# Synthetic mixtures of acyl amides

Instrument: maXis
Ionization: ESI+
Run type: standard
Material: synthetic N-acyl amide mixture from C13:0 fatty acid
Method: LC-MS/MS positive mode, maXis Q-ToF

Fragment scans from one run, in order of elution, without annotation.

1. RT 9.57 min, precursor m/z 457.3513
m/z 121.0625/4; 123.0434/18; 137.0563/3; 139.0728/4; 164.0822/3; 181.0854/5; 183.0642/4; 193.0822/3; 195.1000/3; 197.0826/4; 209.0818/11; 209.1139/3; 239.0903/4; 255.1232/6; 267.1237/8; 455.2255/3; 455.3465/8; 457.3520/100

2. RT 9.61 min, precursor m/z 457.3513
m/z 97.0648/4; 121.0600/3; 123.0424/10; 137.0588/8; 151.0792/3; 163.0745/3; 181.0839/4; 183.0606/3; 193.0837/3; 197.0777/3; 237.1067/4; 255.1187/4; 267.1202/4; 269.1491/3; 311.1404/3; 455.2201/3; 455.3361/3; 457.3504/100

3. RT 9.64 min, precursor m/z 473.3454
m/z 121.1040/2; 123.0396/7; 123.0786/3; 165.0918/3; 181.0780/3; 195.1048/3; 197.0786/3; 209.0773/4; 251.1230/3; 255.1181/3; 267.1167/3; 389.1639/3; 417.3723/6; 470.3527/3; 471.2191/3; 473.3452/100

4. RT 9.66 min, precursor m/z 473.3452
m/z 123.0422/11; 137.0581/4; 159.1174/3; 165.0511/3; 181.0845/6; 195.1007/3; 197.0834/3; 209.0784/3; 211.0936/3; 249.0759/3; 305.1282/5; 361.1934/10; 388.3247/3; 415.2542/3; 417.3719/4; 470.3499/3; 471.3369/6; 473.3446/100

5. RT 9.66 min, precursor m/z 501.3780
m/z 123.0429/7; 137.0580/4; 179.0682/4; 180.0764/2; 181.0815/4; 193.0849/6; 205.0862/3; 211.1015/3; 221.1153/4; 223.1010/3; 236.1000/3; 237.1087/5; 251.1276/5; 295.1494/4; 311.1747/3; 369.1886/3; 499.3424/3; 501.3766/100

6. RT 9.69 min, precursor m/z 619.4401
m/z 123.0449/7; 179.0722/3; 197.0817/3; 211.0921/3; 351.9648/4; 381.1908/3; 393.9662/5; 413.9846/6; 455.9873/7; 475.9949/4; 477.9893/14; 540.0112/18; 541.0125/5; 558.0189/11; 616.4658/3; 617.4246/4; 617.4877/6; 619.4388/100

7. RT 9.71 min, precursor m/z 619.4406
m/z 123.0411/4; 181.0849/4; 209.0821/4; 279.1200/3; 329.1578/4; 373.9615/3; 393.9672/4; 413.9714/4; 415.9732/4; 455.9899/6; 475.9985/5; 477.9936/9; 540.0048/26; 558.0145/7; 559.4647/4; 617.4122/5; 617.4740/7; 619.4404/100

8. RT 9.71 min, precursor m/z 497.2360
m/z 109.0997/40; 123.0435/100; 137.0599/39; 163.0719/47; 179.0694/32; 181.0839/54; 193.0817/57; 197.0740/33; 209.0790/92; 221.1183/32; 235.1336/32; 237.1095/36; 239.0919/38; 251.1282/41; 253.1052/45; 293.1360/36; 295.1465/28; 495.2613/31

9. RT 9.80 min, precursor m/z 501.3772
m/z 94.0390/2; 123.0416/8; 137.0584/3; 155.0710/2; 181.0834/5; 193.0872/3; 195.0982/2; 197.0788/4; 209.0801/3; 211.0976/2; 235.1369/2; 237.1149/3; 254.1409/2; 255.1198/3; 296.1509/2; 499.3634/2; 499.4089/2; 501.3767/100

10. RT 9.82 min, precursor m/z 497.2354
m/z 123.0412/100; 137.0587/42; 163.0747/31; 165.0548/25; 181.0844/40; 195.0985/37; 197.0798/42; 209.0768/28; 235.1340/37; 237.1150/45; 253.1115/25; 255.1227/23; 284.2173/37; 295.1537/30; 309.1338/27; 309.1653/24; 494.5662/77; 495.5674/49

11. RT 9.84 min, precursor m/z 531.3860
m/z 123.0422/2; 137.0582/3; 179.0706/1; 181.0800/2; 195.0985/1; 197.0819/4; 209.0806/2; 211.0925/2; 221.1193/1; 251.1258/1; 265.1062/2; 267.1151/2; 473.3972/2; 528.3987/2; 529.2587/1; 529.3871/2; 529.4241/5; 531.3868/100

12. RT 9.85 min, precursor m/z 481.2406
m/z 123.0414/16; 137.0569/11; 164.0856/9; 181.0875/16; 191.0690/9; 195.1029/11; 197.0795/13; 197.1931/11; 221.1146/12; 223.0980/9; 237.1138/11; 268.2644/100; 269.2672/20; 277.1428/12; 285.2903/88; 295.1602/9; 437.3575/13; 479.2278/20

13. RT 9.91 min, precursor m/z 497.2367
m/z 123.0415/36; 137.0580/20; 177.0893/23; 179.0710/42; 181.0859/41; 195.1048/33; 209.0808/30; 235.1348/20; 237.1124/38; 251.1227/20; 295.1160/21; 295.1518/22; 309.1354/24; 311.1476/21; 494.5682/100; 495.2899/24; 495.5712/53; 497.2377/25

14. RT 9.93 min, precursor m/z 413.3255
m/z 123.0412/4; 179.0659/3; 181.0845/4; 193.0833/3; 209.0811/10; 211.0949/4; 223.0938/3; 237.0765/3; 237.1107/3; 251.0916/4; 267.1212/3; 411.1637/3; 411.2004/3; 413.3245/100

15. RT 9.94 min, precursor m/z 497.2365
m/z 123.0421/92; 137.0589/44; 165.0509/51; 177.0911/33; 181.0846/100; 191.0675/38; 195.0981/36; 197.0804/42; 209.0813/52; 223.0917/30; 237.1125/50; 267.1212/31; 295.1561/32; 309.1709/30; 323.1473/36; 494.5656/56; 495.2576/49; 495.5675/59

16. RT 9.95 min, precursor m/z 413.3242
m/z 123.0422/16; 137.0576/4; 163.0717/3; 164.0842/4; 165.0515/4; 181.0887/4; 197.0771/5; 205.1259/4; 209.0800/10; 209.1203/4; 223.0948/12; 411.2378/4; 413.3254/100

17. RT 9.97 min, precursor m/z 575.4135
m/z 123.0419/3; 181.0829/2; 195.1044/2; 197.0775/2; 223.0971/2; 235.1312/2; 251.1244/2; 279.1156/2; 295.1511/2; 329.1569/2; 516.4498/2; 517.3521/2; 572.4727/2; 573.3066/3; 573.3856/3; 573.4493/4; 573.4780/5; 575.4141/100

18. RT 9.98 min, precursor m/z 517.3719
m/z 109.1000/3; 121.0648/2; 123.0446/5; 137.0564/6; 181.0848/5; 195.0995/4; 197.0788/4; 209.0753/2; 237.1110/3; 239.0865/3; 255.1217/3; 273.1113/2; 333.2751/2; 515.2454/3; 515.2874/3; 515.3468/6; 515.4415/12; 517.3743/100

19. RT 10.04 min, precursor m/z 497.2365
m/z 121.0622/33; 123.0424/100; 137.0555/23; 179.0661/23; 181.0845/33; 193.0851/35; 195.1019/27; 197.0783/29; 209.0784/31; 223.0952/21; 237.1103/55; 251.1254/44; 267.1199/19; 325.1647/21; 494.5760/44; 495.2632/35; 495.5613/19; 497.2330/23

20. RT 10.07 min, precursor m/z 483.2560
m/z 123.0428/100; 137.0590/58; 163.0733/32; 177.0871/34; 181.0856/44; 195.1040/39; 223.0951/33; 235.1315/35; 237.1102/53; 251.1281/33; 253.1466/38; 267.1205/43; 293.1739/34; 309.1683/42; 311.1496/48; 353.1956/33; 481.2386/45; 481.2870/49

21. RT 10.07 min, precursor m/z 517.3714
m/z 123.0406/9; 137.0596/5; 165.0522/2; 181.0815/5; 193.0845/4; 195.0993/4; 197.0835/3; 211.0970/2; 223.0939/2; 237.1123/3; 251.1303/2; 255.1223/4; 271.1084/2; 457.3044/3; 515.2861/4; 515.3627/3; 515.4357/7; 517.3718/100

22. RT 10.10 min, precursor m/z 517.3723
m/z 123.0412/8; 137.0604/3; 177.0892/2; 181.0843/3; 193.0843/4; 195.1034/4; 197.0788/3; 209.0789/2; 237.1106/4; 255.1225/3; 295.1555/2; 319.2279/3; 325.1668/3; 417.2959/2; 515.2736/2; 515.3527/7; 515.4434/6; 517.3721/100

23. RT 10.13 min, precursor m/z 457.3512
m/z 121.0620/3; 123.0418/5; 137.0578/6; 139.0730/3; 179.0712/4; 181.0845/6; 183.0631/2; 184.8905/2; 209.0813/4; 221.1165/2; 237.1111/2; 253.1082/2; 267.1214/4; 291.1145/2; 295.1518/2; 325.1620/2; 455.2377/2; 457.3494/100

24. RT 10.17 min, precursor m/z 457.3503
m/z 121.0631/3; 123.0415/7; 124.0454/3; 137.0572/4; 163.0742/2; 165.0556/2; 179.0641/3; 181.0794/3; 193.0800/2; 197.0783/4; 209.0808/6; 237.1131/2; 267.1234/5; 269.1313/3; 454.3590/2; 455.2571/3; 455.3376/2; 457.3501/100

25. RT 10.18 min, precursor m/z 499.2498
m/z 123.0423/45; 137.0590/37; 179.0651/21; 181.0831/63; 184.8916/19; 193.0859/20; 195.1011/31; 197.0790/32; 209.0793/38; 221.1192/27; 235.1352/20; 253.1020/22; 255.1233/45; 267.1206/23; 295.1156/20; 367.1735/25; 497.2304/22; 497.3817/100

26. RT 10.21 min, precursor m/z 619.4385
m/z 123.0408/3; 165.0533/2; 179.1057/2; 193.0848/2; 209.0773/3; 221.1140/2; 223.0930/2; 321.1709/2; 393.9684/3; 455.9839/3; 475.9930/4; 477.9882/6; 540.0052/11; 558.0139/4; 617.3316/2; 617.4294/4; 617.4727/4; 619.4387/100

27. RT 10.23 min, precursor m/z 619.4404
m/z 123.0425/3; 179.0668/2; 197.0772/3; 223.0958/2; 237.1159/2; 277.1051/2; 295.1532/3; 313.1622/3; 331.9538/3; 393.9648/2; 475.9927/4; 477.9900/7; 540.0031/9; 558.0113/4; 616.4836/2; 617.4413/5; 617.5374/3; 619.4396/100

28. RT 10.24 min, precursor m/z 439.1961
m/z 121.0630/44; 123.0430/100; 179.0677/38; 183.0647/33; 193.0867/35; 195.0988/53; 209.0810/67; 211.0945/28; 221.1155/62; 223.0957/46; 233.1153/32; 237.1101/89; 251.0921/39; 251.1271/40; 267.1207/39; 381.1899/27; 437.1888/39; 437.2225/41

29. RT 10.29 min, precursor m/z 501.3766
m/z 123.0414/8; 139.0725/2; 141.0921/1; 165.0506/2; 179.1060/2; 181.0838/4; 183.0618/3; 195.0983/2; 197.0797/2; 209.0755/2; 223.0930/2; 235.1331/2; 251.1267/2; 253.1387/2; 265.1097/1; 271.1200/2; 307.1550/2; 501.3765/100

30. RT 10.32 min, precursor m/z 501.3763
m/z 123.0429/8; 123.0801/2; 137.0611/3; 179.0733/2; 181.0860/4; 183.0607/2; 195.0991/5; 197.0789/3; 237.1119/3; 239.0913/2; 251.1259/4; 255.1219/3; 277.1440/2; 498.4272/2; 499.2536/2; 499.3662/2; 499.4117/2; 501.3769/100

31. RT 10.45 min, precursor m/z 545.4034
m/z 123.0436/5; 124.0473/3; 181.0852/2; 193.0870/3; 197.0796/3; 209.0781/3; 223.0958/3; 237.1144/3; 253.1431/2; 265.1050/2; 293.1729/2; 295.1548/3; 296.1583/2; 487.3537/2; 543.3394/3; 543.3979/2; 543.4369/4; 545.4028/100

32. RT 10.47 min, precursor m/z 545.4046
m/z 121.0656/2; 123.0431/4; 151.0759/2; 163.0729/2; 179.0694/2; 181.0855/3; 195.0983/3; 209.0784/4; 237.1110/3; 238.1185/2; 265.1078/2; 267.1205/2; 275.1287/2; 305.1344/2; 543.3512/2; 543.3939/2; 543.4421/2; 545.4037/100

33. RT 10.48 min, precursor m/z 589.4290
m/z 121.0627/2; 123.0413/9; 137.0588/3; 153.0545/4; 181.0820/3; 193.0879/4; 195.1011/3; 197.0786/3; 209.0763/4; 211.0912/3; 251.1289/3; 329.1555/4; 529.4580/3; 586.4955/3; 587.3636/3; 587.4207/4; 587.4957/13; 589.4308/100

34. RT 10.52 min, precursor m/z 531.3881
m/z 123.0444/2; 197.0817/2; 529.3304/1; 529.3781/3; 529.4597/48; 531.3882/100

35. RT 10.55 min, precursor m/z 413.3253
m/z 121.0634/3; 121.1003/2; 123.0428/6; 137.0551/3; 163.0705/3; 179.0716/3; 181.0853/4; 197.0798/3; 205.0847/3; 209.0808/6; 211.0947/2; 223.0972/3; 267.1185/3; 411.1997/3; 411.2346/3; 413.3246/100

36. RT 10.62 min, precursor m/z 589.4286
m/z 123.0417/6; 137.0565/2; 164.0844/2; 181.0835/4; 193.0852/3; 197.0763/5; 209.0759/2; 237.1145/2; 251.1308/2; 253.1390/2; 255.1201/2; 283.1165/2; 327.1780/2; 586.4861/2; 587.2966/2; 587.3912/3; 587.5025/11; 589.4299/100

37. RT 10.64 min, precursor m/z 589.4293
m/z 123.0423/7; 137.0585/5; 181.0826/3; 193.0841/3; 195.1002/5; 197.0805/4; 209.0815/4; 223.0970/2; 255.1227/3; 293.1417/2; 311.1500/3; 323.1477/2; 329.1544/3; 529.4574/3; 587.3110/3; 587.4052/3; 587.4977/16; 589.4281/100

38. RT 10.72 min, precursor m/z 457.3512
m/z 123.0424/8; 137.0597/5; 163.0718/2; 183.0657/2; 193.0840/3; 195.1015/3; 197.0794/2; 209.0790/2; 223.0958/2; 237.1119/4; 255.1214/3; 261.1385/2; 265.1054/2; 267.1216/5; 269.1356/2; 295.1551/2; 455.2203/3; 457.3511/100

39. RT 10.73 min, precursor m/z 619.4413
m/z 123.0430/3; 137.0572/3; 181.0853/3; 195.1003/4; 197.0799/2; 209.0829/2; 223.0942/2; 237.1072/2; 255.1217/2; 277.1390/2; 329.1587/2; 351.1782/2; 539.9964/2; 616.5032/2; 616.5327/2; 617.3095/2; 617.4227/4; 619.4393/100

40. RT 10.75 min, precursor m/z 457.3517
m/z 123.0409/4; 137.0594/4; 165.0564/2; 179.0715/2; 179.1034/2; 181.0845/2; 193.0854/2; 195.0997/3; 197.0796/3; 209.0778/3; 211.0940/2; 237.1138/3; 255.1213/2; 269.1389/2; 295.1507/2; 325.1635/3; 455.3326/3; 457.3504/100

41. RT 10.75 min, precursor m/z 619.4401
m/z 123.0419/4; 181.0862/2; 193.0869/3; 197.0787/2; 209.0819/3; 211.0920/2; 237.1095/2; 251.1252/2; 253.1059/1; 267.1214/3; 311.1453/2; 329.1606/3; 476.0121/2; 540.0070/4; 617.3650/2; 617.4182/4; 617.5367/3; 619.4391/100

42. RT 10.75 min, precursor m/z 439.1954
m/z 121.0650/34; 123.0425/100; 163.0735/40; 177.0890/36; 179.0676/27; 181.0831/59; 193.0842/25; 195.0982/26; 207.1026/37; 209.0799/47; 235.1326/35; 237.1105/58; 251.1269/33; 253.1078/45; 267.1237/33; 309.1339/29; 437.2122/57; 437.2525/52

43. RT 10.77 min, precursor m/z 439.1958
m/z 121.0639/30; 123.0427/59; 165.0540/35; 177.0869/31; 179.0704/32; 181.0849/29; 193.0876/30; 195.1036/38; 207.1008/45; 209.0802/100; 211.0933/33; 221.1167/35; 237.1087/79; 249.1141/29; 251.1254/42; 253.1028/29; 437.2248/43; 437.2517/49

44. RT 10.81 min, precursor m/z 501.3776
m/z 123.0424/5; 138.0630/2; 165.0899/1; 179.1048/2; 181.0836/5; 183.0594/1; 193.0862/3; 195.0983/2; 197.0802/2; 209.0785/2; 223.0938/2; 235.1271/2; 237.1116/3; 255.1194/2; 295.1483/3; 311.1481/2; 499.3156/2; 501.3775/100

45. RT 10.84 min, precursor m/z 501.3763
m/z 123.0420/6; 164.0807/1; 175.0369/2; 177.0910/1; 181.0846/4; 195.0987/2; 197.0788/6; 207.0980/1; 209.0796/2; 221.1159/2; 223.0979/2; 237.1086/2; 255.1217/3; 295.1527/3; 369.1886/1; 499.2805/1; 499.3311/2; 501.3763/100

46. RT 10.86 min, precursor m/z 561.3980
m/z 123.0432/4; 179.0676/2; 181.0847/3; 193.0843/2; 195.1049/2; 209.0808/2; 221.1163/2; 277.1807/2; 295.1553/2; 297.1278/2; 313.1658/2; 363.1669/3; 558.4986/4; 559.3232/2; 559.3796/4; 559.4277/3; 559.5006/6; 561.3977/100

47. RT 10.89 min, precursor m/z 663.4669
m/z 123.0433/6; 137.0577/2; 179.0681/3; 193.0889/2; 195.1008/3; 197.0760/2; 311.1446/2; 323.1394/3; 325.1645/3; 343.1751/2; 345.1668/2; 365.1576/3; 381.1798/2; 605.4312/2; 660.5491/3; 661.3647/2; 661.4537/6; 663.4668/100

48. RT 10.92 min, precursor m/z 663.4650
m/z 121.0620/2; 123.0429/5; 124.0485/2; 137.0582/2; 153.0553/2; 181.0840/3; 197.0792/6; 235.1311/3; 237.1115/4; 263.1220/2; 293.1360/3; 295.1484/2; 311.1451/2; 323.1501/2; 335.1828/2; 661.3300/3; 661.4575/4; 663.4649/100

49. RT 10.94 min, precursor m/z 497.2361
m/z 121.0618/60; 123.0423/100; 137.0569/52; 163.0735/28; 179.0687/55; 181.0840/62; 183.0642/29; 209.0769/43; 237.1105/52; 251.1253/40; 253.1039/28; 267.1193/36; 277.1436/28; 295.1517/37; 325.1624/38; 351.1764/29; 367.1766/29; 495.2509/33

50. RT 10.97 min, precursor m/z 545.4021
m/z 103.0127/2; 123.0412/4; 137.0572/1; 180.0741/1; 181.0825/4; 193.0852/2; 195.1003/2; 197.0847/2; 209.0786/2; 223.0953/1; 237.1141/2; 253.1015/1; 283.1155/1; 543.2773/1; 543.3275/2; 543.3895/5; 543.4752/3; 545.4006/100

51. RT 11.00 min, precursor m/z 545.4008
m/z 123.0417/4; 137.0571/1; 181.0834/2; 183.0692/2; 195.0990/3; 197.0830/2; 209.0806/4; 223.0889/2; 233.1123/2; 237.1080/2; 249.1106/2; 267.1212/2; 279.1234/1; 283.1198/2; 543.3322/2; 543.3846/3; 543.4337/2; 545.4009/100

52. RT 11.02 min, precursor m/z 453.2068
m/z 123.0424/38; 137.0593/23; 163.0720/24; 179.0702/30; 179.1039/27; 181.0833/34; 191.0697/22; 193.0827/47; 195.0972/43; 197.0768/36; 207.1082/24; 209.0798/100; 221.1159/23; 223.0901/38; 235.1428/22; 295.1592/35; 451.2074/24; 453.2097/42

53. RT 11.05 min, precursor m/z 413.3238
m/z 123.0419/5; 137.0597/3; 179.0681/2; 181.0808/3; 193.0856/4; 197.0792/3; 207.1016/3; 209.0800/7; 221.1147/2; 223.0952/3; 237.1114/3; 249.1059/2; 253.1067/4; 255.1188/4; 267.1160/3; 321.1309/3; 411.2005/3; 413.3249/100

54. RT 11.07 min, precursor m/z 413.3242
m/z 121.0622/3; 123.0433/8; 123.0799/3; 125.0198/3; 181.0846/3; 193.0867/3; 195.0997/2; 197.0783/2; 207.1026/2; 209.0790/4; 221.1161/5; 223.0949/7; 237.1073/2; 265.1036/2; 267.1211/3; 281.1340/2; 411.2130/3; 413.3246/100

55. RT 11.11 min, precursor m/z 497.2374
m/z 123.0427/94; 137.0578/47; 163.0726/37; 179.0689/57; 179.1036/32; 181.0825/100; 193.0869/34; 195.0991/40; 209.0795/62; 209.1226/30; 223.0936/65; 237.1114/96; 251.0910/52; 265.1064/40; 369.1866/41; 494.5621/32; 495.2604/53; 497.2319/54

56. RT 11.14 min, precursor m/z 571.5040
m/z 123.0408/7; 137.0573/3; 164.0810/3; 165.0531/3; 181.0843/4; 197.0804/5; 209.0793/7; 237.1092/9; 239.1225/3; 253.1055/3; 253.1409/4; 255.1147/6; 265.1057/3; 283.1115/3; 311.1439/5; 329.1544/5; 569.4893/4; 571.5049/100

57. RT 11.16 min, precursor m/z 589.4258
m/z 123.0422/5; 138.0641/2; 195.0981/6; 197.0811/3; 233.1155/2; 237.1083/4; 253.1426/2; 255.1242/2; 267.1216/2; 295.1529/2; 307.1451/2; 329.1579/3; 531.3740/2; 587.3101/2; 587.4059/4; 587.4517/4; 587.4885/5; 589.4284/100

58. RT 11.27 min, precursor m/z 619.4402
m/z 123.0422/2; 195.1029/2; 197.0817/2; 223.0990/1; 237.1087/1; 253.1003/1; 267.1208/2; 295.1577/1; 309.1347/1; 329.1597/2; 540.0040/1; 616.4794/2; 616.5860/1; 617.3315/2; 617.3685/2; 617.4186/2; 617.4638/2; 619.4385/100

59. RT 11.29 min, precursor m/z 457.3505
m/z 123.0416/2; 137.0582/6; 165.0531/2; 179.0678/1; 181.0847/5; 183.0617/2; 193.0860/3; 197.0813/2; 209.0773/2; 237.1134/2; 251.0906/1; 252.1330/1; 253.1405/2; 255.1275/2; 267.1203/3; 455.2609/2; 455.3391/2; 457.3528/100

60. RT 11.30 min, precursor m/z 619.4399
m/z 123.0437/5; 137.0586/1; 181.0856/1; 193.0874/2; 195.1026/1; 197.0801/2; 205.0848/1; 209.0796/1; 223.0963/1; 251.1288/1; 255.1188/1; 265.1065/2; 329.1551/2; 540.0027/2; 616.5742/1; 617.4222/4; 617.4915/3; 619.4401/100

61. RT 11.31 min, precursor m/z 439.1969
m/z 123.0433/100; 137.0571/32; 163.0738/55; 179.0705/39; 191.0701/25; 193.0850/49; 209.0797/78; 223.0955/59; 235.1316/30; 237.1104/65; 249.1141/31; 251.0880/30; 251.1267/52; 253.1437/26; 255.1233/25; 267.1189/32; 437.2136/58; 437.2533/40

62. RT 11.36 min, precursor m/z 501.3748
m/z 123.0430/5; 137.0597/3; 179.0691/2; 181.0838/5; 193.0846/2; 195.0991/2; 197.0808/3; 209.0823/2; 223.0940/2; 237.1127/2; 253.1414/2; 255.1203/3; 271.1118/2; 293.1323/2; 295.1514/2; 499.2878/2; 499.3602/3; 501.3751/100

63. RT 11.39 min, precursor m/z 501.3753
m/z 123.0419/5; 137.0583/3; 179.0646/2; 181.0836/2; 183.0642/1; 193.0855/2; 195.1016/2; 223.0986/1; 237.1114/3; 253.0993/1; 255.1199/2; 279.1216/2; 295.1466/2; 369.1920/2; 443.1968/1; 499.2563/2; 499.3611/3; 501.3767/100

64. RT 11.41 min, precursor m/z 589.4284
m/z 123.0427/6; 179.0720/2; 195.1008/3; 209.0832/2; 249.1058/2; 251.1271/2; 255.1226/4; 285.1317/2; 311.1480/2; 329.1562/2; 399.1906/2; 586.5300/2; 587.2648/2; 587.4185/3; 587.4656/3; 587.5045/5; 587.5447/7; 589.4278/100

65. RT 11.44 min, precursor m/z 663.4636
m/z 123.0402/6; 137.0584/3; 164.0801/2; 181.0842/3; 191.0693/2; 193.0872/2; 195.1010/2; 197.0802/2; 209.0779/3; 223.0912/3; 231.0579/2; 267.1200/4; 293.1352/2; 295.1187/2; 595.4913/2; 661.3572/2; 661.4401/4; 663.4643/100

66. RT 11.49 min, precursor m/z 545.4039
m/z 123.0424/4; 137.0598/2; 139.0709/2; 177.0923/2; 179.0666/1; 181.0811/2; 183.0624/2; 193.0861/1; 197.0778/2; 209.0786/2; 211.0880/1; 221.1173/2; 237.1121/2; 265.1053/1; 339.1768/1; 543.3890/2; 543.4380/2; 545.4037/100

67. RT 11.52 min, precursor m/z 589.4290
m/z 123.0434/3; 137.0572/3; 193.0851/3; 195.1035/3; 223.0950/2; 237.1250/2; 279.1187/2; 295.1490/2; 297.1353/2; 305.1336/2; 329.1627/2; 341.1653/2; 345.1587/2; 391.1797/2; 587.4167/4; 587.4979/6; 587.5461/3; 589.4308/100

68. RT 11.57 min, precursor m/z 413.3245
m/z 121.0632/2; 123.0415/4; 137.0591/3; 149.0598/2; 179.0690/3; 179.1051/4; 209.0784/8; 221.1216/3; 223.0964/4; 283.1198/2; 411.1938/2; 411.2735/2; 411.3005/3; 413.3252/100

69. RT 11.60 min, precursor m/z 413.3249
m/z 123.0426/9; 125.0209/2; 153.0534/2; 179.0693/3; 181.0867/2; 183.0654/2; 195.1060/2; 209.0798/8; 217.1039/2; 223.0954/4; 235.1338/3; 237.1103/2; 253.1024/2; 255.1237/2; 279.1547/2; 411.1978/4; 411.3025/2; 413.3255/100

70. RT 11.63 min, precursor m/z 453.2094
m/z 123.0425/85; 137.0578/67; 149.0560/41; 163.0749/52; 165.0513/56; 179.1062/53; 181.0846/56; 195.1035/66; 207.0955/44; 209.0773/100; 237.1133/77; 253.1055/48; 265.1044/52; 283.1141/41; 323.1454/41; 379.1788/49; 451.2036/81; 453.2093/61

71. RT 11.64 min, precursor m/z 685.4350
m/z 123.0425/4; 137.0562/2; 179.0688/1; 197.0770/1; 209.0785/2; 221.1163/2; 237.1087/1; 253.1413/1; 267.1193/1; 295.1514/2; 325.1630/1; 329.1589/2; 381.1894/1; 619.4382/1; 627.5636/2; 683.5963/2; 683.6359/4; 685.4351/100

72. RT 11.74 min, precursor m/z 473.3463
m/z 123.0416/2; 137.0557/1; 175.0359/2; 181.0833/2; 197.0767/2; 207.1032/1; 209.0787/4; 221.0833/1; 223.0973/2; 255.1221/1; 305.1564/1; 341.1475/1; 471.2306/1; 471.3300/4; 473.3465/100

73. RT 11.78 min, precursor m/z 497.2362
m/z 121.0624/43; 123.0418/100; 179.0687/56; 181.0854/97; 193.0845/37; 195.0999/33; 197.0771/57; 207.1012/35; 209.0811/34; 223.0930/51; 235.1314/36; 237.1105/58; 255.1191/40; 267.1214/43; 325.1557/40; 351.1779/40; 495.2545/72; 497.2419/62

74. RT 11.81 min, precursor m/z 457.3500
m/z 121.0639/3; 123.0420/4; 137.0593/4; 165.0531/2; 177.0868/3; 179.0680/1; 181.0844/3; 197.0777/4; 209.0761/2; 209.1154/1; 233.0839/1; 253.0993/2; 255.1246/1; 267.1169/3; 271.1171/1; 455.2277/4; 455.3296/1; 457.3500/100
